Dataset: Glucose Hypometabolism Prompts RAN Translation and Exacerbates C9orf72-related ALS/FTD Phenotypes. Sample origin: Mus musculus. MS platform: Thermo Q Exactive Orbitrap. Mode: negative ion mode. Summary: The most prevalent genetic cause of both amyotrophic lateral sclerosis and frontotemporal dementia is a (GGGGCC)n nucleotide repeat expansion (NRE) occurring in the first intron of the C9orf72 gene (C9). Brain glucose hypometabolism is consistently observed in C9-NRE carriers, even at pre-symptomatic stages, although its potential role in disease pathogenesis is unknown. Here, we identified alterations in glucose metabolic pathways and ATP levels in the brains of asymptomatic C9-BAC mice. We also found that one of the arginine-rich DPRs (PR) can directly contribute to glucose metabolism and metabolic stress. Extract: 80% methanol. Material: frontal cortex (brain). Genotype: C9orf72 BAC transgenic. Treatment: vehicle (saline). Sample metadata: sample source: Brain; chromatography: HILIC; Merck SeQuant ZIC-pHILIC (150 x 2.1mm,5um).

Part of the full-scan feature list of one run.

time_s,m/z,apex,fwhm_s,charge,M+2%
501,302.051,8.1e5,10,-,-
501,280.068,7.5e5,10,1,-
501,304.035,3.0e5,10,1,-
501,210.038,3.0e5,12,1,-
503,128.035,1.5e7,12,1,1
503,90.028,1.0e6,17,-,-
503,302.000,5.7e5,12,-,-
503,112.986,5.5e5,11,-,-
504,89.024,2.7e7,6,1,-
504,119.035,5.9e6,247,-,-
504,130.087,6.8e5,75,-,-
508,89.024,2.4e7,9,-,-
510,155.009,7.1e5,10,1,-
511,214.022,3.8e5,22,1,-
513,235.953,8.1e5,11,-,-
513,220.119,6.2e5,10,1,-
513,146.082,2.6e5,11,1,-
513,313.931,2.3e5,9,-,-
514,89.024,1.7e7,10,-,-
514,254.015,3.8e6,23,1,2
516,236.004,1.3e6,18,1,2
516,283.078,3.6e5,10,1,-
518,222.134,1.9e6,8,1,-
518,208.119,6.5e5,8,1,-
518,187.072,6.5e5,10,1,-
518,142.998,4.1e5,53,1,-
520,112.986,6.1e5,74,-,-
521,140.986,2.8e5,20,-,-
521,202.987,2.8e5,17,1,-
523,127.001,9.4e5,20,1,-
523,105.019,9.3e5,19,1,-
523,91.003,5.1e5,11,-,-
524,163.025,2.3e5,18,-,-
525,89.024,1.3e7,12,-,-
525,180.066,1.6e6,14,1,-
528,146.046,8.6e5,13,1,-
534,203.019,6.1e5,13,1,-
537,185.022,2.3e6,10,1,1
537,377.049,3.8e5,9,1,-
537,358.987,2.5e5,9,1,-
539,189.040,6.0e5,13,1,-
542,89.024,8.9e6,5,-,-
543,157.036,2.7e5,8,-,-
545,89.024,8.1e6,5,-,-
545,298.956,1.2e6,14,-,-
545,376.934,5.8e5,14,1,14
546,124.991,1.4e7,13,1,4
546,317.018,9.5e5,13,1,4
546,181.072,8.6e5,13,1,1
546,299.007,2.4e5,18,-,-
553,75.009,3.1e5,260,-,-
554,173.056,2.6e5,12,1,-
555,171.066,5.9e5,13,1,-
558,89.024,8.0e6,4,-,-
558,126.905,9.2e5,17,-,-
559,232.979,6.9e5,48,-,-
560,228.993,4.8e5,49,-,-
562,208.934,7.0e5,30,-,-
562,210.931,2.7e5,23,-,-
562,173.957,2.5e5,48,1,-
562,286.912,2.2e5,21,-,-
563,172.958,2.4e6,48,-,-
563,232.924,3.5e5,22,-,-
563,189.004,3.2e5,21,1,-
566,226.996,1.5e6,50,-,-
566,152.996,1.5e6,10,1,-
566,326.961,3.5e5,9,-,-
566,345.023,3.2e5,9,1,-
568,196.028,1.3e6,12,1,4
568,88.040,9.7e5,4,-,-
568,217.029,2.1e5,14,-,-
569,179.056,9.4e5,36,1,-
569,239.077,4.9e5,21,1,-
569,113.024,2.4e5,41,-,-
571,242.052,3.0e5,10,1,-
573,89.024,6.2e6,8,-,-
573,316.116,6.0e6,12,1,2
573,242.080,1.2e6,12,1,-
574,181.029,6.6e5,11,-,-
574,252.066,4.4e5,11,1,-
574,239.115,2.3e5,10,1,-
575,387.165,1.4e6,11,1,2
575,132.030,1.1e6,10,1,-
575,310.125,8.1e5,17,1,-
575,89.044,4.9e5,6,-,-
575,130.051,3.8e5,18,1,-
577,88.040,1.5e7,5,1,-
577,304.078,2.8e5,15,-,-
579,130.062,3.5e7,13,1,-
579,88.040,1.8e7,10,1,-
579,89.024,5.9e6,5,-,-
579,261.131,1.9e6,11,1,-
579,131.065,1.6e6,13,1,-
579,392.201,6.2e5,11,1,-
579,212.065,5.8e5,29,1,-
579,131.059,3.9e5,12,1,-
580,283.030,3.3e5,13,-,-
580,189.088,3.0e5,12,-,-
580,294.993,2.2e5,13,-,-
580,654.339,2.2e5,12,1,-
581,105.019,9.0e5,12,1,-
583,89.024,5.8e6,5,-,-
583,283.113,1.2e6,22,1,-
583,361.007,2.3e5,17,1,-
584,112.052,2.1e6,44,-,-
584,208.986,4.1e5,45,-,-
584,304.027,2.5e5,22,-,-
585,127.051,6.6e5,12,1,-
586,89.024,5.9e6,9,-,-
589,292.067,6.3e5,13,1,-
589,139.984,4.9e5,15,-,-
589,142.998,4.6e5,13,-,-
589,74.025,2.2e5,13,-,-
590,118.051,1.2e7,12,1,1
590,89.024,5.8e6,10,-,-
590,298.114,2.4e6,11,1,2
590,310.078,1.3e6,12,1,3
591,254.015,1.3e6,17,1,2
591,215.033,5.8e5,16,1,37
591,94.980,4.0e5,67,-,-
591,124.040,3.0e5,136,-,-
591,135.971,2.4e5,227,-,-
591,126.031,2.2e5,106,-,-
592,89.024,5.2e6,5,-,-
592,292.016,2.2e6,12,-,-
592,129.019,1.6e6,103,-,-
592,235.953,5.7e5,15,-,-
592,228.993,4.8e5,30,1,-
592,210.931,2.7e5,24,-,-
594,208.934,6.8e5,22,-,-
594,170.997,3.1e5,34,-,-
595,154.062,1.6e6,19,1,-
595,131.046,3.0e5,12,-,-
599,135.030,9.2e6,11,1,-
599,308.995,8.4e5,11,-,-
600,327.057,6.2e5,10,1,4
600,386.972,3.1e5,11,1,8
602,173.957,2.3e5,21,1,-
604,172.958,2.3e6,22,-,-
604,287.052,1.0e6,12,1,-
604,117.019,7.2e5,370,-,-
604,232.979,6.9e5,20,-,-
604,232.924,3.3e5,17,-,-
605,245.043,2.4e6,11,1,2
605,124.007,8.5e5,7,-,-
605,194.906,4.6e5,21,-,-
605,189.004,4.2e5,20,1,-
605,209.030,3.9e5,30,1,-
607,130.087,6.3e5,34,-,-
609,375.949,4.9e5,6,1,15
610,297.972,2.5e6,8,-,-
610,319.027,8.0e5,7,1,7
610,292.058,3.3e5,17,1,6
610,299.969,2.5e5,8,-,-
610,298.971,2.3e5,7,1,-
611,89.024,5.0e6,13,-,-
611,271.004,8.1e5,28,-,-
611,165.040,7.3e5,23,1,-
611,88.004,5.6e5,121,-,-
611,466.123,2.1e5,8,1,-
612,337.089,5.3e5,14,1,-
612,167.021,3.8e5,11,-,-
612,79.957,3.2e5,5,-,-
612,145.055,2.7e5,13,-,-
615,102.056,7.4e6,5,-,-
615,124.001,7.3e5,12,-,-
615,319.078,4.9e5,17,1,-
615,163.025,3.0e5,15,-,-
615,292.036,2.7e5,10,-,-
616,270.076,1.6e6,13,1,5
616,124.011,1.1e6,14,-,-
616,146.059,5.6e5,13,-,-
616,291.131,3.8e5,12,1,-
616,109.041,2.4e5,28,-,-
616,124.015,2.2e5,13,-,-
617,145.062,7.5e7,13,1,1
617,116.072,4.7e5,94,-,-
617,227.065,3.4e5,19,-,-
618,124.007,1.6e8,14,1,4
618,102.056,9.3e6,8,1,-
618,125.010,3.6e6,14,-,-
618,127.051,2.3e6,13,1,-
619,249.022,1.3e7,12,1,9
619,499.051,1.1e6,12,1,16
619,624.065,4.4e5,12,1,25
621,112.052,1.9e6,39,-,-
621,125.007,1.2e6,13,-,-
621,124.012,1.2e6,14,1,86
621,130.087,6.9e5,13,-,-
621,123.971,6.6e5,9,-,-
621,125.004,5.9e5,13,-,-
621,79.957,5.3e5,6,-,-
622,89.024,4.6e6,8,-,-
622,124.044,5.9e5,8,-,-
622,206.010,3.7e5,19,-,-
622,749.080,3.5e5,12,1,23
623,298.023,7.7e5,18,-,-
623,147.066,2.5e5,6,-,-
624,155.002,3.0e6,264,1,-
624,316.034,1.7e6,25,1,4
625,89.024,4.3e6,7,-,-
626,433.113,7.3e5,11,1,-
628,308.098,2.2e6,12,1,2
629,130.087,7.0e5,49,-,-
631,572.079,2.4e5,12,1,-
633,297.972,3.2e6,16,-,-
633,299.969,3.5e5,16,-,-
633,298.971,3.4e5,16,1,-
634,89.024,4.5e6,20,-,-
634,375.949,7.3e5,14,1,14
634,235.953,3.8e5,19,-,-
634,319.027,3.6e5,17,-,-
635,131.046,2.5e6,11,1,-
635,74.025,9.1e5,12,1,-
635,113.036,2.1e5,12,-,-
636,225.099,1.2e6,11,1,-
636,254.015,1.0e6,20,-,-
636,662.101,4.7e5,11,1,6
636,232.979,3.3e5,15,-,-
636,305.011,2.8e5,9,-,-
636,350.114,2.8e5,10,1,-
636,236.005,2.6e5,21,-,-
636,194.906,2.1e5,28,-,-
638,172.958,1.3e6,15,-,-
640,104.035,1.8e6,5,-,-
640,388.014,5.1e5,10,1,6
640,296.062,2.2e5,7,-,-
641,214.048,7.4e6,12,1,1
641,195.051,2.9e6,11,1,1
645,185.012,3.4e5,16,-,-
646,89.024,4.8e6,9,-,-
646,96.970,4.0e6,5,-,-
646,165.040,8.9e5,12,1,6
646,288.909,5.9e5,11,-,-
647,208.934,9.9e6,10,1,44
647,104.035,6.1e6,11,1,1
647,286.912,1.4e6,11,-,-
647,209.934,1.0e6,10,1,34
647,278.000,7.5e5,14,-,-
647,145.014,4.3e5,18,1,-
647,232.924,2.6e5,16,-,-
647,212.928,2.5e5,10,-,-
647,134.865,2.2e5,22,-,-
647,287.911,2.1e5,11,-,-
649,96.970,5.6e6,4,-,-
649,239.115,2.4e6,10,1,-
649,174.088,8.3e5,9,1,-
649,377.085,8.1e5,10,1,35
649,142.998,7.8e5,15,1,-
649,170.833,7.3e5,10,-,-
649,111.009,6.0e5,30,1,-
649,168.836,4.8e5,10,-,-
649,131.082,2.2e5,9,-,-
649,210.065,2.1e5,9,-,-
650,226.996,2.3e7,12,1,35
650,191.020,3.2e6,91,-,-
650,208.986,2.5e6,15,1,33
650,129.019,2.0e6,57,1,-
650,173.009,1.8e6,25,1,-
650,226.012,1.4e6,13,1,37
650,99.009,7.6e5,17,1,-
650,130.957,6.6e5,10,-,-
650,192.033,4.6e5,16,1,-
650,172.830,3.8e5,10,1,38
650,132.868,3.6e5,24,-,-
650,348.087,3.3e5,12,1,-
650,132.954,2.7e5,10,-,-
650,85.029,2.4e5,31,-,-
651,98.967,2.5e6,13,1,-
651,92.928,2.9e5,11,-,-
652,117.019,1.0e6,80,1,-
654,404.014,2.8e5,11,1,30
654,161.009,2.7e5,32,-,-
654,390.981,2.1e5,16,1,-
655,96.970,5.6e6,8,1,-
656,424.033,1.2e6,10,1,2
656,502.010,4.0e5,10,1,9
656,536.067,3.0e5,10,1,-
656,520.020,2.7e5,11,1,-
656,381.031,2.3e5,18,1,-
657,346.055,2.0e7,12,1,2
657,218.035,1.1e6,11,1,34
657,693.118,1.0e6,8,1,5
657,538.082,7.1e5,10,1,5
657,383.047,2.1e5,23,-,-
660,168.043,2.0e6,15,1,-
660,529.121,3.0e5,11,1,-
660,252.884,3.0e5,17,-,-
660,254.882,2.8e5,17,-,-
661,89.024,4.6e6,12,-,-
661,242.080,3.9e6,15,1,1
661,270.946,2.0e6,15,1,96
661,286.060,9.8e5,13,1,5
661,252.935,2.2e5,12,-,-
663,653.139,6.3e5,11,1,8
667,89.024,3.3e6,5,-,-
668,306.076,3.4e7,12,1,4
668,123.902,2.7e5,74,-,-
669,89.024,4.4e6,24,-,-
669,613.160,7.0e5,10,1,10
669,88.004,6.1e5,49,-,-
671,328.058,5.2e5,13,1,-
671,635.142,2.1e5,12,1,-
672,254.951,3.5e5,10,1,97
672,482.108,3.1e5,10,1,-
673,189.004,8.3e5,36,-,-
673,365.036,8.0e5,15,1,-
675,112.051,9.2e5,19,-,-
675,338.073,5.8e5,15,1,-
675,146.038,3.1e5,14,-,-
677,88.004,6.5e5,11,-,-
679,322.078,1.0e6,14,-,-
679,228.049,4.2e5,14,-,-
679,168.028,3.9e5,14,-,-
680,147.049,7.3e6,11,1,1
680,174.017,4.6e6,25,-,-
680,129.019,1.3e6,11,-,-
680,375.037,6.4e5,14,1,-
680,350.049,5.1e5,18,-,-
680,233.030,4.5e5,25,-,-
680,278.998,2.9e5,15,-,-
681,175.025,1.9e8,17,1,1
681,146.046,1.3e8,11,1,1
681,359.042,1.4e7,11,1,2
681,351.056,1.4e7,15,1,3
681,128.035,9.9e6,29,1,1
681,358.046,3.6e6,11,-,-
681,102.056,2.5e6,12,1,-
681,115.004,2.1e6,14,1,-
681,253.002,8.8e5,20,-,-
681,315.081,7.7e5,13,1,-
681,190.035,4.7e5,15,-,-
681,437.019,4.6e5,11,1,-
681,112.988,3.6e5,14,-,-
681,374.041,2.1e5,13,-,-
681,234.991,2.1e5,19,-,-
682,344.059,6.1e5,11,1,-
682,373.038,3.5e5,11,-,-
684,155.002,2.2e6,15,-,-
684,87.009,5.3e5,78,-,-
684,174.965,4.3e5,11,-,-
684,146.001,3.2e5,9,-,-
685,132.030,1.1e6,4,-,-
685,175.018,7.7e5,10,-,-
685,175.086,5.0e5,18,-,-
685,116.072,4.4e5,14,-,-
685,146.093,3.2e5,14,-,-
687,367.051,1.8e6,24,1,-
687,160.061,9.2e5,10,1,-
687,202.072,3.0e5,13,-,-
687,547.121,2.1e5,11,1,-
688,141.017,1.6e6,17,-,-
688,385.062,8.0e5,24,-,-
688,356.976,3.0e5,24,-,-
690,301.065,3.1e5,7,-,-
691,132.023,3.0e5,10,-,-
692,308.062,2.6e6,7,1,2
692,363.074,8.9e5,10,1,-
692,88.040,8.5e5,6,-,-
692,130.087,6.3e5,24,-,-
692,362.077,2.3e5,12,-,-
693,132.024,6.4e5,7,-,-
693,116.072,4.4e5,29,-,-
693,132.069,3.8e5,10,-,-
694,141.017,1.8e6,6,-,-
694,115.004,1.7e6,12,-,-
694,88.004,5.7e5,17,-,-
694,287.017,5.0e5,11,1,10
694,324.057,4.3e5,14,1,-
694,132.037,3.2e5,12,1,22
694,382.550,2.7e5,14,2,-
694,239.064,2.4e5,16,-,-
696,155.002,2.2e6,8,-,-
696,287.049,1.0e6,10,1,-
696,101.024,8.1e5,105,-,-
696,225.061,2.3e5,13,-,-
696,214.033,2.3e5,13,-,-
697,132.030,1.1e8,12,1,1
697,239.077,3.7e7,14,1,2
697,179.056,1.9e7,13,1,1
697,133.033,5.1e6,12,1,20
697,88.040,1.0e6,10,1,-
697,367.105,9.5e5,11,1,2
697,215.033,7.1e5,16,1,35
697,114.019,5.6e5,16,-,-
697,366.108,2.7e5,11,-,-
697,390.071,2.4e5,11,1,-
697,379.068,2.2e5,11,1,-
698,110.985,4.0e6,11,1,1
698,218.067,1.6e6,10,1,-
698,291.048,1.5e6,8,1,-
698,274.104,6.7e5,10,1,-
698,244.022,5.8e5,8,-,-
698,285.001,4.0e5,11,1,-
698,222.978,3.5e5,6,-,-
698,303.012,2.6e5,21,-,-
698,397.079,2.5e5,12,1,-
698,302.099,2.2e5,16,-,-
698,364.994,2.1e5,11,-,-
698,192.023,2.1e5,91,1,-
